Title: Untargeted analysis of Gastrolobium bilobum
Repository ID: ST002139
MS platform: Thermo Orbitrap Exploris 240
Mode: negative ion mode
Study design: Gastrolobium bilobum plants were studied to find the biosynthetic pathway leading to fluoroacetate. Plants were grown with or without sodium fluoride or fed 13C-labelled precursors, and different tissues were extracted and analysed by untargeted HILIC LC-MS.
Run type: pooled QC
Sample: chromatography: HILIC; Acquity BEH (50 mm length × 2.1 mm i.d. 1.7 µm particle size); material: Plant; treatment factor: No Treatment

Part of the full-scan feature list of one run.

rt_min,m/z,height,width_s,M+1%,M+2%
1.96,100.934,3.6e5,2,-,-
1.96,144.923,3.6e5,2,-,-
1.96,173.926,2.7e5,2,-,-
1.96,129.936,1.4e5,2,-,-
1.96,215.033,5.5e4,2,-,-
1.96,462.878,1.1e5,2,-,-
1.96,394.891,3.2e5,2,-,-
1.96,329.109,1.8e5,1,-,-
1.96,530.866,6.1e4,1,-,-
1.97,155.874,1.2e5,2,-,-
1.97,116.929,1.2e5,3,-,-
1.97,400.909,6.1e4,4,-,-
1.97,411.112,6.0e4,1,-,-
1.97,238.932,5.8e4,4,-,-
1.97,224.803,6.9e4,1,-,-
1.98,132.992,3.2e5,5,-,-
1.98,455.102,1.4e5,1,-,-
1.98,377.086,9.1e4,1,-,-
1.98,278.099,6.9e4,1,-,-
1.98,258.146,5.4e4,1,-,-
1.98,93.008,4.7e5,1,-,-
1.98,337.078,2.1e5,1,-,-
1.98,341.109,1.0e5,1,-,-
1.98,404.105,8.3e4,1,-,-
1.98,233.930,1.6e5,1,-,-
1.98,211.082,1.5e5,1,-,-
1.98,189.041,1.1e5,1,-,-
1.98,99.009,1.1e5,1,-,-
1.98,259.925,9.9e4,1,-,-
1.98,142.982,7.9e4,1,-,-
1.98,195.033,7.7e4,1,-,-
1.98,306.919,6.7e4,4,-,-
1.98,357.104,6.7e4,1,-,-
1.98,174.002,5.1e4,2,-,-
1.99,163.061,6.2e5,1,8,-
1.99,274.974,4.5e5,1,-,-
1.99,229.937,3.6e5,1,-,-
1.99,129.976,3.2e5,4,-,-
1.99,217.119,2.7e5,1,-,-
1.99,217.033,2.7e5,2,-,-
1.99,130.051,1.5e5,1,-,-
1.99,189.997,1.3e5,2,-,-
1.99,173.007,1.3e5,4,-,-
1.99,218.964,1.1e5,1,-,-
1.99,207.051,1.0e5,1,-,-
1.99,237.025,9.4e4,1,-,-
1.99,198.038,9.4e4,1,-,-
1.99,173.009,9.1e4,1,-,-
1.99,255.927,8.6e4,1,-,-
1.99,258.926,8.5e4,1,-,-
1.99,188.942,8.4e4,1,-,-
1.99,260.926,8.3e4,1,-,-
1.99,226.996,7.5e4,1,-,-
1.99,247.043,7.4e4,2,-,-
1.99,264.935,6.2e4,4,-,-
1.99,165.022,5.9e4,1,-,-
1.99,233.971,5.8e4,1,-,-
1.99,227.061,5.7e4,1,-,-
1.99,119.035,5.5e4,1,-,-
1.99,231.048,5.5e4,1,-,-
1.99,118.051,5.3e4,1,-,-
1.99,263.928,5.2e4,1,-,-
1.99,88.004,5.0e4,6,-,-
1.99,160.062,5.0e4,1,-,-
1.99,333.938,5.0e4,4,-,-
1.99,144.030,2.5e5,1,-,-
1.99,261.925,1.9e5,1,-,-
1.99,172.958,9.8e4,1,-,-
1.99,145.014,7.9e4,1,-,-
1.99,343.968,6.1e4,1,-,-
1.99,269.070,5.0e4,1,-,-
1.99,212.018,1.3e5,1,-,-
1.99,171.030,5.7e4,5,-,-
1.99,197.963,1.6e5,4,-,-
1.99,234.023,1.2e5,5,-,-
1.99,182.978,8.5e4,4,-,-
2.00,258.916,1.7e5,4,-,-
2.00,183.000,7.2e4,1,-,-
2.00,57.976,6.8e4,3,-,-
2.00,157.872,6.7e4,2,-,-
2.00,180.900,5.5e4,1,-,-
2.00,190.928,4.3e5,9,-,-
2.00,307.067,2.0e5,1,-,-
2.00,184.993,5.4e4,8,-,-
2.00,93.008,5.4e5,2,-,-
2.00,462.878,9.9e4,1,-,-
2.00,326.903,2.5e5,4,-,-
2.00,138.860,8.0e4,2,-,-
2.00,102.957,6.7e4,4,-,-
2.01,136.863,4.5e5,2,-,-
2.01,98.907,1.3e5,4,-,-
2.01,210.008,7.2e4,1,-,-
2.01,100.905,5.4e4,1,-,-
2.01,91.024,6.0e4,4,-,-
2.01,397.096,2.9e5,1,14,-
2.01,68.996,1.0e5,1,-,-
2.02,89.024,6.1e5,2,-,-
2.02,243.018,4.5e5,1,-,-
2.02,311.006,4.1e5,1,-,-
2.02,319.080,1.2e5,1,-,-
2.02,131.035,6.1e4,4,-,-
2.02,119.035,5.6e4,1,-,-
2.02,353.070,5.0e5,1,11,-
2.02,302.073,4.7e5,1,-,-
2.02,275.054,4.3e5,1,13,34
2.02,346.099,2.6e5,1,-,-
2.02,283.104,2.4e5,1,14,-
2.02,389.130,1.3e5,1,-,-
2.02,345.104,1.2e5,1,-,-
2.02,101.024,8.7e4,1,-,-
2.02,196.059,6.4e4,1,-,-
2.02,221.067,6.0e4,1,-,-
2.02,285.083,2.1e5,1,-,-
2.02,174.077,1.0e5,1,-,-
2.02,226.996,8.3e4,2,-,-
2.02,402.162,2.9e5,1,14,-
2.02,441.123,2.1e5,1,-,-
2.02,363.106,1.3e5,1,-,-
2.02,68.996,1.0e5,2,-,-
2.02,431.141,9.8e4,1,-,-
2.02,433.156,9.0e4,1,-,-
2.02,365.104,5.3e4,2,-,-
2.03,327.130,5.0e5,1,14,-
2.03,254.026,4.2e5,1,9,-
2.03,258.979,3.7e5,1,-,-
2.03,446.188,3.6e5,1,18,-
2.03,390.125,2.5e5,1,14,-
2.03,302.047,1.6e5,1,-,-
2.03,233.936,1.3e5,1,-,-
2.03,290.086,1.2e5,1,-,-
2.03,217.976,1.1e5,1,-,-
2.03,150.049,9.8e4,2,-,-
2.03,310.078,9.8e4,1,-,-
2.03,246.060,9.1e4,1,-,-
2.03,215.949,8.8e4,1,-,-
2.03,395.066,8.2e4,1,-,-
2.03,292.016,7.0e4,1,-,-
2.03,331.969,6.6e4,1,-,-
2.03,337.034,6.3e4,1,-,-
2.03,477.182,5.5e4,1,-,-
2.03,353.951,5.2e4,1,-,-
2.03,350.107,5.2e4,1,-,-
2.03,194.075,5.0e4,2,-,-
2.03,93.008,4.8e5,1,-,-
2.03,322.013,2.3e5,1,-,-
2.03,390.001,1.2e5,1,-,-
2.03,217.947,6.4e4,1,-,-
2.03,312.130,6.1e4,1,-,-
2.03,249.942,6.0e4,2,-,-
2.03,292.068,5.4e4,1,-,-
2.03,298.114,5.4e4,1,-,-
2.03,291.936,5.0e4,1,-,-
2.03,332.096,1.6e5,1,-,-
2.03,304.034,1.2e5,1,-,-
2.03,388.146,7.6e4,1,-,-
2.03,263.981,6.6e4,1,-,-
2.03,294.044,5.7e4,4,-,-
2.03,457.988,5.3e4,1,-,-
2.03,269.088,3.2e5,1,-,-
2.03,305.065,5.6e4,1,-,-
2.04,89.024,5.9e5,2,-,-
2.04,332.083,8.9e4,1,-,-
2.04,102.957,5.1e4,1,-,-
2.04,217.083,5.6e5,1,-,-
2.04,239.066,1.9e5,1,-,-
2.04,307.052,1.2e5,1,-,-
2.04,375.039,6.3e4,1,-,-
2.04,220.008,5.0e4,2,-,-
2.05,146.966,2.7e5,6,-,-
2.05,200.054,6.5e4,1,-,-
2.05,462.878,5.5e4,2,-,-
2.05,344.040,3.0e5,1,20,-
2.05,182.978,7.4e4,3,-,-
2.05,233.028,5.9e4,5,-,-
2.05,319.065,5.6e4,2,-,-
2.05,264.034,5.2e4,3,-,-
2.05,202.073,5.0e4,1,-,-
2.05,93.008,4.7e5,3,-,-
2.05,146.939,1.6e5,9,-,-
2.05,435.894,1.0e5,7,-,-
2.06,277.037,1.1e5,2,23,-
2.06,68.002,1.1e5,1,-,-
2.06,226.801,5.4e4,7,-,-
2.06,80.002,5.1e4,3,-,-
2.06,367.907,2.7e5,8,21,-
2.06,326.903,1.9e5,2,-,-
2.06,300.920,6.5e4,5,-,-
2.06,405.101,3.2e5,1,-,-
2.06,166.994,7.3e4,6,-,-
2.06,395.018,7.0e4,3,-,-
2.06,249.015,5.5e4,1,-,-
2.06,363.091,5.2e4,2,-,-
2.06,290.981,5.5e4,4,-,-
2.07,299.919,5.4e5,7,-,-
2.07,68.996,1.1e5,2,-,-
2.07,160.062,2.3e5,1,-,-
2.07,120.032,1.9e5,2,-,-
2.07,254.015,7.2e4,5,-,-
2.07,228.049,6.0e4,1,-,-
2.07,399.972,5.6e4,3,-,-
2.08,491.162,3.8e5,1,24,-
2.08,521.172,2.0e5,1,-,-
2.08,431.141,1.2e5,1,-,-
2.08,477.146,1.1e5,1,-,-
2.08,550.024,1.0e5,1,-,-
2.08,305.013,8.8e4,2,-,-
2.08,59.242,8.8e4,1,-,-
2.08,642.036,7.2e4,1,-,-
2.08,441.034,6.5e4,1,-,-
2.08,482.037,6.4e4,1,-,-
2.08,509.021,6.1e4,1,-,-
2.08,507.157,2.2e5,1,34,-
2.08,523.090,1.8e5,1,-,-
2.08,551.183,1.7e5,1,-,-
2.08,447.136,1.6e5,1,-,-
2.08,505.099,1.6e5,1,-,-
2.08,400.092,8.7e4,1,-,-
2.08,50.567,8.2e4,1,-,-
2.08,601.160,6.2e4,1,-,-
2.08,418.120,4.2e5,1,18,-
2.08,68.996,9.8e4,3,-,-
2.08,349.867,5.7e4,1,-,-
2.08,393.100,5.0e4,3,-,-
2.08,547.188,4.4e5,1,24,-
2.08,469.117,3.5e5,1,21,-
2.08,355.125,1.5e5,1,-,-
2.08,391.101,1.2e5,1,-,-
2.08,242.052,1.2e5,1,-,-
2.09,225.062,5.3e5,1,-,-
2.09,371.120,4.0e5,1,16,-
2.09,132.992,3.3e5,6,-,-
2.09,174.956,8.0e4,8,-,-
2.09,293.049,7.1e4,1,-,-
2.09,215.033,1.2e5,1,-,-
2.09,250.031,6.0e4,2,-,-
2.09,146.966,1.9e5,1,-,-
2.09,290.952,7.2e4,3,-,-
2.09,163.986,5.4e4,1,-,-
2.09,405.101,6.0e5,1,-,-
2.09,327.031,2.4e5,1,-,-
2.09,288.955,1.1e5,2,-,-
2.09,250.018,7.5e4,1,-,-
2.10,359.120,4.5e5,1,-,-
2.10,376.110,2.9e5,1,-,-
2.10,427.108,2.7e5,1,-,-
2.10,349.091,1.1e5,1,-,-
2.10,189.088,1.0e5,1,-,-
2.10,230.998,9.0e4,1,-,-
2.10,365.021,6.2e4,1,-,-
2.10,346.978,5.5e4,4,-,-
2.10,249.015,5.0e4,1,-,-
2.10,505.178,4.9e5,1,16,-
2.10,349.075,1.4e5,1,-,-
2.10,349.024,1.0e5,1,-,-
2.10,463.167,6.5e4,1,-,-
2.10,281.037,2.9e5,1,-,-
2.10,325.125,6.1e4,1,-,-
2.10,290.992,5.3e4,1,-,-
2.10,281.088,5.9e5,1,11,-
2.10,230.039,1.9e5,1,-,-
2.10,273.979,1.8e5,3,-,-
2.10,459.183,1.7e5,1,-,-
2.11,359.107,3.3e5,1,19,-
2.11,127.051,2.3e5,1,-,-
2.11,203.104,1.3e5,1,-,-
2.11,291.131,3.7e5,1,-,-
2.11,285.990,3.2e5,1,-,-
2.11,381.101,2.9e5,1,-,-
2.11,391.056,1.1e5,1,-,-
2.11,329.058,8.2e4,1,-,-
2.11,128.035,6.7e4,1,-,-
2.11,89.024,5.0e5,16,-,-
2.11,449.088,8.3e4,1,-,-
2.11,343.098,1.1e5,1,-,-
2.11,207.051,1.1e5,4,-,-
2.12,272.087,1.4e5,1,-,-
2.12,290.969,1.1e5,1,-,-
2.12,288.031,1.1e5,1,-,-
2.12,299.098,1.0e5,1,-,-
2.12,411.086,9.1e4,1,-,-
2.12,345.091,7.9e4,1,-,-
2.12,408.881,5.8e4,2,-,-
2.12,93.008,5.0e5,5,-,-
2.12,247.973,2.5e5,1,-,-
2.12,172.023,1.9e5,1,-,-
2.12,203.937,1.5e5,2,-,-
2.12,175.942,1.4e5,3,-,-
2.12,388.876,6.0e4,1,-,-
2.12,243.035,4.0e5,1,-,-
2.12,401.130,4.0e5,1,17,-
2.12,341.109,2.7e5,1,19,-
2.12,210.070,2.6e5,2,-,-
2.12,311.022,2.0e5,1,-,-
2.12,327.093,1.8e5,1,-,-
2.12,258.070,1.5e5,0,-,-
2.12,227.059,1.1e5,2,-,-
2.12,195.033,7.0e4,1,-,-
2.12,305.049,5.5e5,1,11,-
2.12,331.984,5.4e5,1,12,-
2.12,357.104,3.9e5,1,-,-
2.12,355.046,2.5e5,1,-,-
2.12,249.942,2.3e5,2,-,-
2.12,236.078,2.0e5,1,-,-
2.12,325.078,1.2e5,1,-,-
2.12,397.070,1.1e5,1,-,-
2.12,441.072,1.0e5,1,-,-
2.12,401.093,8.2e4,1,-,-
2.12,267.953,1.5e5,2,-,-
2.12,355.111,1.5e5,1,-,-
2.12,142.945,9.5e4,3,-,-
2.12,333.041,8.2e4,5,-,-
2.12,146.035,7.5e4,1,-,-
2.12,57.983,5.1e4,2,-,-
2.13,385.122,3.7e5,1,-,-
2.13,301.948,3.5e5,1,-,-
2.13,274.973,2.9e5,1,-,-
2.13,438.111,2.7e5,1,-,-
2.13,185.947,2.0e5,2,-,-
2.13,341.095,1.9e5,1,-,-
2.13,189.940,8.8e4,3,-,-
2.13,325.100,8.6e4,1,-,-
2.13,549.138,3.8e5,1,13,-
2.13,238.043,3.5e5,1,-,-
2.13,527.156,3.5e5,1,-,-
2.13,289.040,2.4e5,1,-,-
2.13,143.952,1.5e5,3,-,-
2.13,189.946,9.3e4,2,-,-
2.13,393.063,6.4e4,1,-,-
2.13,389.058,6.1e4,1,-,-
2.13,188.942,3.5e5,2,-,-
2.13,186.934,1.6e5,2,-,-
2.13,72.009,1.0e5,1,-,-
2.13,307.101,4.5e5,1,-,-
2.13,176.044,2.4e5,1,-,-
2.13,158.021,2.4e5,1,-,-
2.13,115.015,2.2e5,1,-,-
2.13,227.056,1.4e5,2,-,-
2.13,291.069,1.2e5,1,-,-
2.13,425.076,1.1e5,1,-,-
2.13,168.971,1.0e5,1,-,-
2.14,89.036,6.2e5,1,-,-
2.14,173.009,1.5e5,3,-,-
2.14,157.931,1.4e5,3,-,-
2.14,193.035,1.2e5,3,-,-
2.14,118.051,1.1e5,4,-,-
2.14,211.071,6.6e4,1,-,-
2.14,129.019,4.8e5,4,-,-
2.14,365.066,2.3e5,1,-,-
2.14,87.009,1.7e5,6,-,-
2.14,144.923,1.4e5,2,-,-
2.14,111.009,1.3e5,2,-,-
2.14,100.934,1.1e5,3,-,-
2.14,115.004,1.0e5,2,-,-
2.14,186.982,8.7e4,1,-,-
2.14,161.046,8.7e4,5,-,-
2.14,163.025,7.5e4,8,-,-
2.14,105.019,9.6e4,2,-,-
2.14,150.049,6.5e4,2,-,-
2.14,297.032,3.1e5,1,-,-
2.14,114.020,2.1e5,1,-,-
2.14,404.028,1.4e5,2,-,-
2.14,493.074,1.4e5,1,-,-
2.14,230.971,1.2e5,5,-,-
2.14,397.070,9.6e4,1,-,-
2.14,483.118,8.8e4,1,-,-
2.14,101.024,7.9e4,2,-,-
2.14,345.056,5.8e4,1,-,-
2.15,163.061,2.0e5,2,-,-
2.15,301.055,1.5e5,1,-,-
2.15,227.059,1.3e5,2,-,-
2.15,202.036,1.2e5,2,-,-
2.15,117.019,7.7e4,1,-,-
2.15,349.036,7.6e4,5,-,-
2.15,439.117,3.2e5,1,-,-
2.15,363.025,2.5e5,1,-,-
2.15,449.073,1.5e5,1,-,-
2.15,339.962,9.3e4,1,-,-
2.15,353.069,4.5e5,1,-,-
2.15,135.030,2.5e5,3,-,-
2.15,416.092,7.3e4,1,-,-
2.15,517.059,7.2e4,1,-,-
2.15,216.024,1.7e5,1,-,-
2.15,317.980,1.4e5,1,-,-
2.15,227.055,1.3e5,3,-,-
2.15,149.056,1.1e5,1,-,-
2.15,507.104,9.7e4,1,-,-
2.15,204.086,8.0e4,1,-,-
2.15,189.005,6.4e4,2,-,-
2.15,388.021,5.8e4,1,-,-
2.15,170.057,5.4e4,2,-,-
2.16,116.929,9.0e4,5,-,-
2.16,281.986,8.5e4,1,-,-
2.16,141.936,5.0e4,2,-,-
2.16,300.081,4.8e5,1,-,-
2.16,322.063,2.6e5,1,-,-
2.16,476.099,8.8e4,1,-,-
2.16,174.088,2.5e5,1,-,-
2.16,180.981,1.1e5,1,-,-
2.16,327.093,9.9e4,1,-,-
2.16,221.067,6.0e4,1,-,-
